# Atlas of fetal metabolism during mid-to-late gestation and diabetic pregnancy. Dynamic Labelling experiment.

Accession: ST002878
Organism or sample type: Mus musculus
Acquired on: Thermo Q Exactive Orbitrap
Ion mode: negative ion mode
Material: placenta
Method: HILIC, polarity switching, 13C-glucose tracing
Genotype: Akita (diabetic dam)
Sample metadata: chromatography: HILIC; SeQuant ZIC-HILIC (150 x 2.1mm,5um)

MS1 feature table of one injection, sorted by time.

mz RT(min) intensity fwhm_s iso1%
115.013 19.35 1.3e4 49 -
198.999 19.35 1.2e4 81 -
143.034 19.35 1.2e4 56 -
80.010 19.35 1.1e4 26 -
167.052 19.35 1.1e4 23 -
109.941 19.45 1.7e4 348 -
94.995 19.45 1.4e4 183 -
183.101 19.45 1.3e4 46 -
103.039 19.45 1.1e4 23 -
220.948 19.45 1.1e4 26 -
246.099 19.45 1.0e4 29 -
99.007 19.51 1.2e4 29 -
262.144 19.51 1.1e4 26 -
414.856 19.56 1.4e4 39 -
290.028 19.56 1.2e4 78 -
336.867 19.62 1.2e5 503 -
156.955 19.62 2.2e4 23 -
662.826 19.62 1.8e4 268 -
117.054 19.62 1.3e4 26 -
382.864 19.67 1.3e4 62 -
210.930 19.73 2.7e4 98 -
174.966 19.73 1.8e4 350 -
94.982 19.83 2.1e4 13 -
197.957 19.83 1.5e4 20 -
94.995 19.83 1.4e4 39 -
385.859 19.83 1.2e4 33 -
255.918 19.89 2.9e4 423 -
156.955 19.89 2.0e4 19 -
567.838 19.89 1.3e4 29 -
269.211 19.89 1.3e4 19 -
208.933 19.94 5.7e4 92 -
286.911 19.94 2.4e4 88 -
256.915 19.94 1.9e4 516 -
126.904 20.00 1.5e4 46 -
518.816 20.00 1.4e4 20 -
216.933 20.00 1.1e4 33 -
162.077 20.05 1.8e4 65 -
200.093 20.05 1.6e4 360 -
71.012 20.05 1.3e4 39 -
273.882 20.05 1.3e4 49 -
